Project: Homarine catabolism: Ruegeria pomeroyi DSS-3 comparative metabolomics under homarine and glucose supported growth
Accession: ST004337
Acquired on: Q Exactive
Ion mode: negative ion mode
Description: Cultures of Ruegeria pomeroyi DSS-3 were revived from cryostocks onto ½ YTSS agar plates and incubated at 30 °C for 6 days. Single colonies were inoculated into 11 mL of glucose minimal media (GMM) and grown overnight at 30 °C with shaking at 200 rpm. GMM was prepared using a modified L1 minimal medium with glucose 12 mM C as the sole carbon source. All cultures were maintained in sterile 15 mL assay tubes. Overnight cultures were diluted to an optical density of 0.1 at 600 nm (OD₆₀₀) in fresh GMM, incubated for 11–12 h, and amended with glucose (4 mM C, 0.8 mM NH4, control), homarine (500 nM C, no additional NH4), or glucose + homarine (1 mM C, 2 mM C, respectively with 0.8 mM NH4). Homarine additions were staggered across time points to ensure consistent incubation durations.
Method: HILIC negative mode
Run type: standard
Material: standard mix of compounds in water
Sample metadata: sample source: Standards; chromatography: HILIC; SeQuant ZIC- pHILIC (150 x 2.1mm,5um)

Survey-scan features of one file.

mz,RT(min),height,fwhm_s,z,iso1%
306.085,24.30,6.2e4,12,-,-
79.016,24.30,5.7e4,9,-,-
194.057,24.32,3.4e5,64,-,-
84.027,24.32,3.0e5,78,-,-
192.041,24.32,1.9e5,69,-,-
246.063,24.32,1.2e5,12,-,-
226.073,24.32,9.1e4,19,-,-
275.090,24.32,8.1e4,19,-,-
281.089,24.32,6.9e4,10,-,-
180.041,24.33,4.0e5,69,-,-
132.019,24.33,2.8e5,81,-,-
106.016,24.33,1.5e5,16,-,-
264.074,24.33,1.1e5,15,-,-
141.049,24.33,9.3e4,10,-,-
108.008,24.33,7.7e4,32,-,-
259.095,24.33,7.2e4,10,-,-
120.971,24.33,6.1e4,7,-,-
239.078,24.35,9.5e4,25,-,-
271.095,24.35,6.6e4,10,-,-
179.064,24.35,6.3e4,27,-,-
121.028,24.36,1.6e5,15,-,-
245.068,24.36,8.5e4,6,-,-
111.038,24.36,7.7e4,47,-,-
162.041,24.36,7.0e4,13,-,-
136.998,24.38,8.2e4,23,-,-
280.069,24.38,6.0e4,8,-,-
96.027,24.40,1.4e5,27,-,-
106.016,24.41,1.9e5,6,-,-
222.063,24.41,1.0e5,48,-,-
224.067,24.41,9.0e4,14,-,-
142.050,24.41,8.5e4,10,-,-
188.065,24.41,7.2e4,5,-,-
157.011,24.41,6.1e4,6,-,-
173.046,24.43,4.3e5,101,-,-
165.041,24.43,3.5e5,83,-,-
109.003,24.43,2.7e5,61,-,-
123.030,24.43,2.7e5,47,-,-
144.029,24.43,2.3e5,37,-,-
112.050,24.43,2.2e5,52,-,-
131.045,24.43,1.3e5,18,-,-
196.036,24.43,1.1e5,42,-,-
156.056,24.43,1.0e5,78,-,-
216.052,24.43,9.3e4,58,-,-
230.104,24.43,8.4e4,18,-,-
151.038,24.43,6.9e4,8,-,-
283.069,24.43,6.9e4,18,-,-
172.036,24.43,6.0e4,11,-,-
94.040,24.44,2.1e5,41,-,-
90.018,24.44,1.8e5,8,-,-
183.040,24.44,1.6e5,24,-,-
89.023,24.44,1.6e5,73,-,-
153.041,24.44,1.4e5,32,-,-
213.074,24.44,9.5e4,6,-,-
278.090,24.44,7.4e4,5,-,-
119.048,24.46,6.6e4,8,-,-
160.014,24.46,6.2e4,5,-,-
151.062,24.47,2.7e5,88,-,-
231.088,24.47,9.1e4,88,-,-
156.907,24.47,6.8e4,6,-,-
170.046,24.47,4.4e4,7,-,-
139.061,24.49,1.0e5,13,-,-
125.054,24.49,9.0e4,21,-,-
210.088,24.49,7.9e4,8,-,-
208.084,24.49,7.6e4,8,-,-
141.049,24.49,6.8e4,6,-,-
124.027,24.49,6.4e4,7,-,-
259.095,24.50,8.8e4,7,-,-
113.023,24.53,9.8e4,46,-,-
156.029,24.53,8.0e4,17,-,-
264.074,24.53,7.2e4,12,-,-
61.017,24.55,1.1e5,4,-,-
244.084,24.56,1.4e5,22,-,-
146.054,24.56,7.8e4,6,-,-
120.971,24.56,7.2e4,13,-,-
64.005,24.56,7.0e4,15,-,-
170.056,24.58,3.3e5,68,-,-
98.043,24.58,8.8e4,43,-,-
242.068,24.58,7.8e4,10,-,-
148.062,24.58,6.5e4,15,-,-
116.034,24.59,3.6e5,62,-,-
177.041,24.59,3.5e5,86,-,-
167.045,24.59,3.4e5,76,-,-
217.073,24.59,2.4e5,92,-,-
232.084,24.59,2.3e5,78,-,-
124.039,24.59,2.0e5,50,-,-
66.034,24.59,1.0e5,7,-,-
96.959,24.59,8.9e4,23,-,-
306.085,24.59,8.5e4,12,-,-
247.084,24.59,8.3e4,20,-,-
151.033,24.59,7.9e4,11,-,-
206.076,24.59,7.9e4,8,-,-
249.063,24.59,7.9e4,10,-,-
226.047,24.59,7.7e4,12,-,-
205.036,24.59,6.9e4,8,-,-
257.080,24.59,6.2e4,7,-,-
96.021,24.59,5.6e4,6,-,-
137.046,24.61,3.7e5,43,-,-
106.016,24.61,1.0e5,5,-,-
294.085,24.61,7.5e4,6,-,-
253.058,24.61,7.4e4,9,-,-
177.030,24.61,5.7e4,6,-,-
162.030,24.63,3.6e5,81,-,-
122.024,24.63,2.4e5,66,-,-
99.044,24.63,1.1e5,6,-,-
260.079,24.63,1.1e5,69,-,-
111.988,24.63,1.0e5,16,-,-
262.095,24.63,8.5e4,16,-,-
241.084,24.63,7.3e4,8,-,-
127.039,24.63,6.5e4,6,-,-
274.095,24.63,5.8e4,6,-,-
171.102,24.63,5.0e4,8,-,-
73.028,24.64,3.2e5,84,-,-
121.028,24.64,1.7e5,11,-,-
279.074,24.64,8.0e4,18,-,-
162.049,24.64,7.6e4,10,-,-
122.071,24.66,8.5e4,10,-,-
226.790,24.67,1.2e5,18,-,-
134.960,24.67,7.2e4,9,-,-
124.027,24.67,7.2e4,11,-,-
211.062,24.67,6.7e4,10,-,-
283.069,24.67,5.9e4,10,-,-
108.044,24.69,1.2e5,60,-,-
80.024,24.69,1.1e5,65,-,-
226.073,24.69,8.8e4,25,-,-
131.990,24.69,7.6e4,8,-,-
246.063,24.69,6.5e4,9,-,-
68.024,24.69,6.4e4,4,-,-
123.965,24.69,6.3e4,36,-,-
292.069,24.69,6.3e4,14,-,-
185.082,24.69,6.1e4,13,-,-
127.998,24.71,1.0e5,8,-,-
136.039,24.71,1.0e5,34,-,-
82.960,24.71,7.7e4,7,-,-
272.079,24.71,7.5e4,7,-,-
256.236,24.72,6.4e4,6,-,-
137.071,24.72,4.6e4,7,-,-
106.048,24.74,9.2e4,8,-,-
229.073,24.74,9.0e4,13,-,-
141.001,24.75,6.9e4,13,-,-
213.074,24.77,1.1e5,19,-,-
249.063,24.77,9.1e4,4,-,-
140.054,24.77,8.5e4,7,-,-
111.008,24.77,6.6e4,9,-,-
115.998,24.77,6.4e4,17,-,-
151.038,24.77,5.9e4,13,-,-
274.095,24.77,5.5e4,12,-,-
198.078,24.78,9.2e4,31,-,-
275.090,24.78,7.3e4,9,-,-
240.063,24.78,7.1e4,6,-,-
111.044,24.78,6.6e4,6,-,-
134.044,24.78,5.3e4,11,-,-
106.016,24.80,1.4e5,14,-,-
111.988,24.80,1.1e5,7,-,-
158.056,24.80,9.9e4,15,-,-
114.055,24.80,7.4e4,13,-,-
297.084,24.80,6.2e4,6,-,-
264.074,24.80,5.7e4,4,-,-
90.018,24.81,1.7e5,26,-,-
258.100,24.81,8.0e4,9,-,-
68.997,24.81,7.5e4,20,-,-
294.084,24.81,7.2e4,9,-,-
169.051,24.81,6.7e4,10,-,-
205.036,24.81,5.6e4,6,-,-
131.024,24.81,5.4e4,6,-,-
227.068,24.83,4.7e4,9,-,-
175.050,24.84,4.5e4,9,-,-
61.001,24.88,3.1e5,18,-,-
252.074,24.88,7.5e4,11,-,-
61.026,24.89,5.3e4,10,-,-
207.052,24.91,2.0e5,82,-,-
156.908,24.91,8.8e4,7,-,-
67.001,24.92,8.6e4,46,-,-
106.016,24.94,1.4e5,6,-,-
156.041,24.95,3.0e5,71,-,-
